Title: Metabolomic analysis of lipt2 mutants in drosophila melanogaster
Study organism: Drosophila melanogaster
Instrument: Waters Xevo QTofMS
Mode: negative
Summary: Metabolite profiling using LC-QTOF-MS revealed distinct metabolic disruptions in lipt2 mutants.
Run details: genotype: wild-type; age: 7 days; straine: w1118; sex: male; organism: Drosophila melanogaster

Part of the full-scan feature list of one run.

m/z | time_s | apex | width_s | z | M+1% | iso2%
73.026 | 236 | 2.0e0 | 8 | - | - | -
116.927 | 237 | 2.5e1 | 11 | - | - | -
112.984 | 237 | 1.2e1 | 11 | - | - | -
60.018 | 237 | 8.1e0 | 6 | - | - | -
134.946 | 238 | 1.4e1 | 8 | - | - | -
181.072 | 239 | 2.2e1 | 5 | - | - | -
118.926 | 239 | 1.4e1 | 6 | - | - | -
153.869 | 239 | 6.1e0 | 4 | - | - | -
184.833 | 239 | 2.0e0 | 8 | - | - | -
116.930 | 240 | 2.8e1 | 3 | - | - | -
170.833 | 240 | 1.8e1 | 7 | - | - | -
174.827 | 240 | 9.1e0 | 6 | - | - | -
105.011 | 240 | 2.0e0 | 6 | - | - | -
136.892 | 241 | 2.7e1 | 11 | - | - | -
219.044 | 241 | 2.1e1 | 11 | - | - | -
168.840 | 241 | 1.2e1 | 7 | - | - | -
162.932 | 241 | 7.1e0 | 11 | - | - | -
140.104 | 241 | 3.0e0 | 4 | - | - | -
117.930 | 241 | 3.0e0 | 5 | - | - | -
272.072 | 241 | 3.1e1 | 7 | - | - | -
173.095 | 241 | 2.9e1 | 8 | - | - | -
200.094 | 241 | 2.5e1 | 6 | - | - | -
74.940 | 241 | 1.7e1 | 15 | - | - | -
128.959 | 241 | 1.6e1 | 12 | - | - | -
162.836 | 241 | 6.8e0 | 3 | - | - | -
92.932 | 242 | 1.3e1 | 10 | - | - | -
94.925 | 242 | 1.0e1 | 18 | - | - | -
87.013 | 242 | 7.1e0 | 5 | - | - | -
176.838 | 242 | 4.1e0 | 3 | - | - | -
248.031 | 243 | 2.1e1 | 4 | - | - | -
164.904 | 243 | 2.0e0 | 6 | - | - | -
119.033 | 243 | 2.5e1 | 6 | - | - | -
155.863 | 243 | 6.1e0 | 4 | - | - | -
204.944 | 243 | 2.0e0 | 5 | - | - | -
142.021 | 245 | 1.2e1 | 8 | - | - | -
336.970 | 245 | 8.0e0 | 3 | - | - | -
170.831 | 246 | 1.8e1 | 10 | - | - | -
101.934 | 246 | 6.1e0 | 6 | - | - | -
130.946 | 247 | 1.9e1 | 8 | - | - | -
202.990 | 247 | 1.7e1 | 8 | - | - | -
118.930 | 247 | 1.6e1 | 8 | - | - | -
96.970 | 247 | 1.1e1 | 12 | - | - | -
172.833 | 247 | 9.7e0 | 7 | - | - | -
254.970 | 247 | 7.1e0 | 6 | - | - | -
194.957 | 247 | 4.1e0 | 7 | - | - | -
200.098 | 248 | 3.4e1 | 7 | - | - | -
87.008 | 248 | 8.1e0 | 11 | - | - | -
104.953 | 248 | 6.7e0 | 3 | - | - | -
134.942 | 249 | 1.7e1 | 19 | - | - | -
128.960 | 249 | 1.5e1 | 6 | - | - | -
132.948 | 250 | 3.7e1 | 11 | - | - | -
116.927 | 250 | 3.3e1 | 19 | - | - | -
116.969 | 250 | 1.8e1 | 8 | - | - | -
180.857 | 250 | 5.1e0 | 10 | - | - | -
161.940 | 251 | 8.1e0 | 9 | - | - | -
118.972 | 251 | 7.1e0 | 4 | - | - | -
201.028 | 251 | 4.1e0 | 4 | - | - | -
102.956 | 253 | 7.9e0 | 10 | - | - | -
144.919 | 253 | 5.1e0 | 7 | - | - | -
217.049 | 254 | 2.8e1 | 5 | - | - | -
197.804 | 254 | 1.2e1 | 5 | - | - | -
92.928 | 254 | 1.1e1 | 10 | - | - | -
60.016 | 254 | 8.3e0 | 4 | - | - | -
132.945 | 255 | 3.6e1 | 20 | - | - | -
119.036 | 255 | 2.1e1 | 8 | - | - | -
240.965 | 255 | 6.6e0 | 5 | - | - | -
181.070 | 255 | 1.9e1 | 34 | - | - | -
131.942 | 255 | 5.1e0 | 6 | - | - | -
202.095 | 256 | 2.3e1 | 11 | - | - | -
94.928 | 256 | 1.0e1 | 8 | - | - | -
130.044 | 256 | 6.1e0 | 5 | - | - | -
78.922 | 256 | 3.0e0 | 5 | - | - | -
160.934 | 257 | 3.1e1 | 16 | - | - | -
89.022 | 257 | 1.4e1 | 6 | - | - | -
172.831 | 257 | 1.0e1 | 18 | - | - | -
133.050 | 258 | 2.5e1 | 6 | - | - | -
202.989 | 258 | 1.8e1 | 5 | - | - | -
117.926 | 258 | 7.1e0 | 13 | - | - | -
398.939 | 258 | 2.0e0 | 6 | - | - | -
102.050 | 258 | 2.0e0 | 6 | - | - | -
128.960 | 259 | 1.6e1 | 13 | - | - | -
136.888 | 259 | 1.1e1 | 5 | - | - | -
114.054 | 259 | 8.1e0 | 4 | - | - | -
116.971 | 260 | 2.1e1 | 47 | - | - | -
137.892 | 260 | 4.1e0 | 2 | - | - | -
110.899 | 260 | 2.9e1 | 20 | - | - | -
112.896 | 261 | 7.7e0 | 8 | - | - | -
200.095 | 262 | 3.5e1 | 6 | - | - | -
102.955 | 262 | 7.1e0 | 11 | - | - | -
96.971 | 262 | 9.1e0 | 9 | - | - | -
94.924 | 263 | 1.0e1 | 7 | - | - | -
202.096 | 264 | 1.6e1 | 5 | - | - | -
242.965 | 264 | 5.1e0 | 10 | - | - | -
117.972 | 264 | 2.0e0 | 5 | - | - | -
158.988 | 264 | 3.1e1 | 45 | - | - | -
136.892 | 265 | 2.0e1 | 9 | - | - | -
92.927 | 265 | 1.2e1 | 8 | - | - | -
144.973 | 265 | 7.1e0 | 7 | - | - | -
156.097 | 265 | 4.1e0 | 5 | - | - | -
174.115 | 265 | 4.0e0 | 4 | - | - | -
116.928 | 266 | 3.7e1 | 9 | 1 | 11 | -
322.045 | 266 | 2.2e1 | 6 | - | - | -
197.813 | 266 | 1.6e1 | 9 | - | - | -
101.929 | 266 | 5.1e0 | 11 | - | - | -
158.941 | 267 | 9.1e0 | 16 | - | - | -
114.051 | 267 | 7.1e0 | 3 | - | - | -
180.855 | 268 | 5.1e0 | 10 | - | - | -
74.942 | 269 | 9.1e0 | 10 | - | - | -
92.931 | 269 | 7.1e0 | 6 | - | - | -
134.049 | 269 | 4.1e0 | 6 | - | - | -
243.965 | 269 | 3.0e0 | 5 | - | - | -
162.934 | 269 | 1.2e1 | 30 | - | - | -
223.025 | 270 | 4.1e0 | 6 | - | - | -
157.997 | 271 | 1.9e1 | 12 | - | - | -
192.958 | 271 | 1.2e1 | 8 | - | - | -
120.924 | 271 | 7.1e0 | 10 | - | - | -
170.834 | 271 | 1.3e1 | 11 | - | - | -
156.102 | 271 | 5.1e0 | 4 | - | - | -
160.935 | 272 | 3.8e1 | 45 | - | - | -
118.972 | 272 | 1.1e1 | 6 | - | - | -
117.927 | 272 | 7.1e0 | 6 | - | - | -
108.901 | 273 | 3.1e1 | 8 | - | - | -
255.818 | 273 | 8.1e0 | 6 | - | - | -
120.929 | 274 | 1.0e1 | 13 | - | - | -
102.959 | 274 | 7.1e0 | 8 | - | - | -
239.000 | 274 | 5.1e0 | 5 | - | - | -
197.809 | 274 | 1.4e1 | 6 | - | - | -
89.023 | 274 | 1.3e1 | 19 | - | - | -
234.978 | 276 | 9.1e0 | 17 | - | - | -
199.802 | 276 | 5.1e0 | 4 | - | - | -
224.975 | 276 | 4.8e0 | 10 | - | - | -
116.929 | 276 | 3.4e1 | 11 | - | - | -
197.031 | 277 | 6.1e0 | 6 | - | - | -
80.921 | 277 | 3.0e0 | 6 | - | - | -
132.947 | 278 | 3.3e1 | 12 | - | - | -
134.944 | 278 | 1.7e1 | 18 | - | - | -
74.940 | 279 | 9.1e0 | 6 | - | - | -
108.901 | 280 | 2.5e1 | 7 | - | - | -
157.993 | 280 | 2.5e1 | 13 | - | - | -
201.023 | 280 | 5.1e0 | 9 | - | - | -
243.964 | 280 | 3.0e0 | 6 | - | - | -
180.860 | 280 | 3.0e0 | 8 | - | - | -
168.838 | 281 | 1.0e1 | 13 | - | - | -
118.930 | 282 | 2.8e1 | 10 | - | - | -
202.091 | 282 | 1.8e1 | 16 | - | - | -
128.961 | 282 | 1.6e1 | 7 | - | - | -
195.811 | 282 | 1.3e1 | 35 | - | - | -
200.096 | 283 | 2.4e1 | 17 | - | - | -
61.019 | 283 | 2.0e0 | 12 | - | - | -
135.895 | 283 | 5.7e0 | 6 | - | - | -
434.963 | 283 | 3.0e0 | 8 | - | - | -
117.018 | 284 | 7.1e0 | 4 | - | - | -
352.943 | 284 | 6.1e0 | 9 | - | - | -
159.935 | 285 | 8.2e0 | 4 | - | - | -
74.944 | 285 | 7.7e0 | 4 | - | - | -
236.967 | 285 | 5.1e0 | 8 | - | - | -
91.003 | 285 | 4.1e0 | 5 | - | - | -
120.927 | 286 | 8.1e0 | 8 | - | - | -
96.969 | 287 | 6.1e0 | 9 | - | - | -
136.889 | 288 | 1.7e1 | 5 | - | - | -
92.926 | 288 | 1.1e1 | 10 | - | - | -
125.041 | 288 | 7.1e0 | 5 | - | - | -
60.016 | 288 | 6.1e0 | 7 | - | - | -
255.816 | 288 | 6.1e0 | 7 | - | - | -
170.834 | 289 | 1.8e1 | 17 | - | - | -
116.975 | 290 | 1.5e1 | 9 | - | - | -
178.941 | 290 | 4.1e0 | 4 | - | - | -
104.959 | 290 | 4.0e0 | 6 | - | - | -
89.022 | 291 | 1.7e1 | 9 | - | - | -
102.959 | 291 | 9.1e0 | 6 | - | - | -
117.022 | 291 | 7.1e0 | 8 | - | - | -
200.943 | 291 | 2.0e0 | 6 | - | - | -
154.999 | 292 | 1.0e1 | 7 | - | - | -
212.976 | 292 | 5.1e0 | 5 | - | - | -
137.884 | 292 | 3.0e0 | 5 | - | - | -
184.984 | 292 | 1.4e1 | 9 | - | - | -
105.016 | 292 | 7.1e0 | 6 | - | - | -
239.005 | 292 | 6.1e0 | 4 | - | - | -
61.018 | 292 | 3.0e0 | 6 | - | - | -
101.934 | 293 | 8.1e0 | 6 | - | - | -
186.923 | 293 | 4.1e0 | 6 | - | - | -
144.967 | 294 | 1.7e1 | 6 | - | - | -
159.935 | 294 | 8.1e0 | 4 | - | - | -
60.021 | 294 | 7.3e0 | 6 | - | - | -
116.927 | 295 | 3.1e1 | 31 | - | - | -
111.019 | 295 | 2.0e0 | 4 | - | - | -
242.966 | 295 | 5.1e0 | 12 | - | - | -
204.091 | 295 | 2.0e0 | 7 | - | - | -
119.031 | 296 | 2.0e1 | 14 | - | - | -
98.941 | 296 | 3.0e0 | 6 | - | - | -
202.094 | 297 | 1.3e1 | 5 | - | - | -
105.022 | 297 | 6.1e0 | 6 | - | - | -
351.960 | 297 | 4.1e0 | 9 | - | - | -
157.994 | 298 | 2.2e1 | 9 | - | - | -
142.020 | 298 | 1.5e1 | 6 | - | - | -
158.935 | 298 | 9.1e0 | 14 | - | - | -
74.940 | 298 | 8.1e0 | 3 | - | - | -
156.101 | 298 | 4.1e0 | 6 | - | - | -
89.021 | 299 | 1.0e1 | 10 | - | - | -
197.809 | 299 | 1.7e1 | 9 | - | - | -
89.025 | 299 | 1.2e1 | 6 | - | - | -
94.927 | 299 | 4.2e0 | 6 | - | - | -
147.072 | 299 | 4.1e0 | 6 | - | - | -
234.976 | 300 | 7.1e0 | 8 | - | - | -
117.020 | 300 | 6.1e0 | 4 | - | - | -
205.944 | 300 | 3.0e0 | 2 | - | - | -
131.943 | 301 | 7.1e0 | 6 | - | - | -
132.944 | 302 | 3.3e1 | 6 | - | - | -
73.027 | 302 | 3.0e0 | 5 | - | - | -
167.036 | 302 | 2.0e0 | 5 | - | - | -
108.900 | 303 | 2.4e1 | 7 | - | - | -
200.098 | 303 | 1.9e1 | 6 | - | - | -
157.990 | 303 | 1.9e1 | 5 | - | - | -
136.891 | 303 | 1.6e1 | 14 | - | - | -
112.984 | 303 | 1.6e1 | 15 | - | - | -
242.966 | 303 | 5.1e0 | 12 | - | - | -
156.862 | 303 | 3.0e0 | 6 | - | - | -
94.923 | 304 | 5.1e0 | 4 | - | - | -
108.903 | 304 | 2.9e1 | 48 | - | - | -
153.866 | 305 | 1.2e1 | 6 | - | - | -
173.050 | 305 | 1.1e1 | 4 | - | - | -
101.933 | 305 | 7.1e0 | 7 | - | - | -
96.971 | 305 | 7.1e0 | 5 | - | - | -
117.932 | 305 | 5.9e0 | 4 | - | - | -
131.951 | 305 | 5.1e0 | 4 | - | - | -
197.026 | 306 | 9.2e0 | 4 | - | - | -
134.942 | 307 | 1.3e1 | 26 | - | - | -
89.025 | 307 | 9.1e0 | 6 | - | - | -
60.017 | 307 | 7.7e0 | 4 | - | - | -
156.103 | 307 | 4.1e0 | 4 | - | - | -
144.975 | 308 | 1.3e1 | 8 | - | - | -
143.982 | 308 | 5.1e0 | 8 | - | - | -
157.244 | 308 | 2.0e0 | 5 | - | - | -
488.165 | 309 | 1.9e1 | 8 | - | - | -
157.993 | 309 | 1.9e1 | 6 | - | - | -
197.808 | 310 | 2.2e1 | 8 | - | - | -
147.280 | 310 | 1.6e1 | 5 | - | - | -
195.811 | 310 | 1.5e1 | 5 | - | - | -
110.898 | 311 | 2.2e1 | 39 | - | - | -
92.926 | 311 | 1.0e1 | 6 | - | - | -
116.925 | 311 | 1.6e1 | 4 | - | - | -
120.926 | 313 | 9.1e0 | 8 | - | - | -
103.037 | 313 | 5.1e0 | 6 | - | - | -
180.855 | 313 | 3.0e0 | 6 | - | - | -
118.970 | 313 | 9.1e0 | 13 | - | - | -
219.047 | 313 | 7.1e0 | 4 | - | - | -
144.969 | 313 | 7.1e0 | 6 | - | - | -
117.924 | 314 | 6.1e0 | 8 | - | - | -
135.890 | 314 | 5.1e0 | 4 | - | - | -
181.069 | 315 | 2.0e1 | 9 | - | - | -
112.984 | 315 | 1.6e1 | 7 | - | - | -
116.970 | 316 | 1.8e1 | 17 | - | - | -
180.855 | 316 | 3.0e0 | 6 | - | - | -
352.943 | 316 | 7.1e0 | 6 | - | - | -
170.834 | 316 | 6.1e0 | 7 | - | - | -
242.966 | 316 | 3.0e0 | 11 | - | - | -
195.807 | 317 | 1.3e1 | 4 | - | - | -
92.930 | 317 | 1.0e1 | 8 | - | - | -
153.869 | 317 | 9.2e0 | 13 | - | - | -
114.054 | 317 | 5.1e0 | 6 | - | - | -
160.841 | 317 | 3.0e0 | 4 | - | - | -
132.946 | 318 | 3.3e1 | 38 | - | - | -
133.051 | 318 | 1.4e1 | 11 | - | - | -
144.917 | 318 | 6.1e0 | 8 | - | - | -
200.091 | 318 | 1.4e1 | 17 | - | - | -
94.924 | 318 | 7.0e0 | 8 | - | - | -
421.074 | 319 | 2.3e1 | 6 | - | - | -
116.974 | 319 | 2.1e1 | 13 | - | - | -
101.934 | 319 | 7.1e0 | 17 | - | - | -
125.040 | 319 | 5.1e0 | 6 | - | - | -
155.004 | 319 | 3.0e0 | 3 | - | - | -
73.032 | 320 | 2.0e0 | 4 | - | - | -
254.968 | 321 | 1.1e1 | 5 | - | - | -
238.994 | 321 | 9.1e0 | 8 | - | - | -
398.963 | 321 | 8.1e0 | 6 | - | - | -
131.941 | 321 | 6.1e0 | 11 | - | - | -
99.044 | 321 | 3.0e0 | 6 | - | - | -
360.989 | 322 | 1.8e1 | 6 | - | - | -
142.019 | 323 | 1.4e1 | 6 | - | - | -
73.032 | 323 | 2.0e0 | 4 | - | - | -
157.994 | 323 | 2.5e1 | 13 | - | - | -
125.034 | 323 | 4.1e0 | 4 | - | - | -
313.095 | 324 | 1.3e1 | 3 | - | - | -
135.902 | 325 | 9.9e0 | 6 | - | - | -
94.926 | 325 | 8.9e0 | 4 | - | - | -
110.899 | 326 | 1.9e1 | 26 | - | - | -
144.972 | 326 | 1.1e1 | 5 | - | - | -
116.927 | 327 | 2.2e1 | 8 | - | - | -
240.967 | 327 | 1.3e1 | 6 | - | - | -
153.875 | 327 | 4.1e0 | 8 | - | - | -
136.891 | 328 | 2.4e1 | 29 | - | - | -
170.834 | 328 | 1.1e1 | 6 | - | - | -
194.957 | 328 | 5.1e0 | 9 | - | - | -
184.986 | 328 | 3.0e0 | 5 | - | - | -
74.941 | 329 | 1.2e1 | 15 | - | - | -
112.896 | 329 | 7.7e0 | 9 | - | - | -
234.976 | 329 | 6.1e0 | 8 | - | - | -
242.967 | 329 | 3.0e0 | 5 | - | - | -
412.951 | 329 | 3.0e0 | 7 | - | - | -
168.839 | 330 | 6.1e0 | 4 | - | - | -
162.842 | 330 | 4.1e0 | 4 | - | - | -
199.805 | 330 | 7.1e0 | 8 | - | - | -
155.867 | 330 | 6.1e0 | 7 | - | - | -
118.965 | 332 | 7.1e0 | 6 | - | - | -
120.926 | 332 | 7.1e0 | 13 | - | - | -
179.859 | 332 | 4.1e0 | 6 | - | - | -
158.986 | 332 | 3.7e1 | 8 | - | - | -
172.830 | 333 | 1.0e1 | 4 | - | - | -
131.943 | 333 | 8.1e0 | 16 | - | - | -
195.809 | 333 | 6.1e0 | 6 | - | - | -
204.091 | 333 | 4.1e0 | 4 | - | - | -
190.019 | 334 | 2.2e1 | 16 | - | - | -
159.932 | 334 | 1.1e1 | 4 | - | - | -
96.969 | 334 | 4.1e0 | 6 | - | - | -
116.929 | 334 | 2.9e1 | 15 | - | - | -
116.973 | 334 | 2.4e1 | 11 | - | - | -
160.935 | 335 | 2.5e1 | 15 | - | - | -
200.096 | 335 | 2.0e1 | 13 | - | - | -
200.101 | 336 | 1.6e1 | 6 | - | - | -
112.899 | 336 | 5.1e0 | 5 | - | - | -
157.990 | 337 | 2.0e1 | 6 | - | - | -
181.069 | 337 | 1.9e1 | 15 | - | - | -
142.020 | 337 | 1.3e1 | 12 | - | - | -
254.968 | 337 | 7.1e0 | 7 | - | - | -
116.926 | 337 | 2.8e1 | 9 | - | - | -
160.933 | 337 | 2.7e1 | 9 | - | - | -
80.978 | 337 | 2.0e0 | 7 | - | - | -
190.015 | 338 | 2.8e1 | 18 | - | - | -
118.928 | 338 | 2.7e1 | 27 | - | - | -
125.042 | 338 | 3.0e0 | 6 | - | - | -
159.943 | 339 | 7.9e0 | 7 | - | - | -
87.007 | 339 | 1.3e1 | 12 | - | - | -
120.923 | 339 | 9.1e0 | 8 | - | - | -
134.943 | 341 | 2.2e1 | 8 | - | - | -
197.809 | 341 | 1.2e1 | 9 | - | - | -
158.991 | 341 | 3.5e1 | 11 | - | - | -
157.996 | 341 | 2.5e1 | 9 | - | - | -
92.928 | 341 | 1.2e1 | 22 | - | - | -
60.019 | 341 | 8.3e0 | 16 | - | - | -
113.050 | 341 | 5.1e0 | 7 | - | - | -
147.062 | 342 | 1.1e1 | 11 | - | - | -
219.043 | 342 | 9.9e0 | 8 | - | - | -
177.080 | 342 | 2.0e0 | 6 | - | - | -
172.830 | 343 | 9.0e0 | 4 | - | - | -
170.829 | 343 | 8.1e0 | 5 | - | - | -
102.957 | 344 | 1.3e1 | 7 | - | - | -
352.948 | 344 | 6.1e0 | 5 | - | - | -
94.924 | 344 | 6.1e0 | 6 | - | - | -
119.033 | 345 | 2.7e1 | 20 | - | - | -
132.943 | 346 | 2.4e1 | 6 | - | - | -
182.083 | 346 | 1.5e1 | 4 | - | - | -
238.988 | 346 | 1.0e1 | 3 | - | - | -
254.968 | 346 | 8.1e0 | 4 | - | - | -
92.926 | 346 | 6.1e0 | 10 | - | - | -
91.005 | 346 | 4.1e0 | 9 | - | - | -
105.024 | 346 | 4.1e0 | 7 | - | - | -
142.252 | 346 | 2.0e0 | 6 | - | - | -
157.993 | 348 | 2.1e1 | 9 | - | - | -
240.969 | 348 | 7.3e0 | 7 | - | - | -
120.047 | 348 | 5.1e0 | 4 | - | - | -
94.928 | 348 | 4.1e0 | 3 | - | - | -
116.924 | 348 | 1.5e1 | 6 | - | - | -
200.980 | 348 | 8.1e0 | 2 | - | - | -
118.771 | 348 | 5.6e0 | 6 | - | - | -
202.095 | 348 | 5.1e0 | 5 | - | - | -
118.972 | 349 | 1.5e1 | 7 | - | - | -
74.031 | 349 | 1.3e1 | 12 | - | - | -
197.812 | 350 | 2.7e1 | 6 | - | - | -
195.809 | 350 | 1.7e1 | 6 | - | - | -
190.948 | 351 | 2.8e1 | 6 | - | - | -
195.814 | 351 | 2.3e1 | 7 | - | - | -
153.871 | 351 | 1.4e1 | 6 | - | - | -
199.805 | 351 | 1.2e1 | 6 | - | - | -
220.995 | 351 | 5.1e0 | 9 | - | - | -
152.989 | 351 | 4.1e0 | 3 | - | - | -
214.993 | 351 | 1.7e1 | 10 | - | - | -
74.349 | 351 | 3.0e0 | 6 | - | - | -
190.953 | 352 | 2.1e1 | 5 | - | - | -
133.045 | 352 | 1.0e1 | 4 | - | - | -
435.979 | 353 | 8.1e0 | 4 | - | - | -
87.006 | 353 | 7.1e0 | 3 | - | - | -
72.941 | 353 | 1.8e1 | 7 | - | - | -
74.940 | 353 | 7.1e0 | 7 | - | - | -
119.623 | 353 | 5.1e0 | 5 | - | - | -
228.163 | 354 | 9.1e0 | 3 | - | - | -
158.986 | 355 | 3.4e1 | 10 | - | - | -
201.023 | 355 | 6.1e0 | 6 | - | - | -
117.206 | 355 | 1.8e1 | 3 | - | - | -
134.943 | 355 | 1.1e1 | 17 | - | - | -
161.043 | 355 | 4.1e0 | 6 | - | - | -
74.944 | 357 | 7.2e0 | 7 | - | - | -
60.016 | 358 | 7.1e0 | 7 | - | - | -
132.944 | 359 | 3.0e1 | 7 | - | - | -
384.996 | 359 | 2.8e1 | 5 | - | - | -
274.033 | 359 | 2.0e0 | 4 | - | - | -
112.986 | 360 | 1.8e1 | 6 | - | - | -
103.043 | 360 | 5.1e0 | 4 | - | - | -
407.019 | 360 | 3.0e0 | 5 | - | - | -
190.018 | 360 | 3.6e1 | 21 | - | - | -
234.977 | 360 | 7.1e0 | 6 | - | - | -
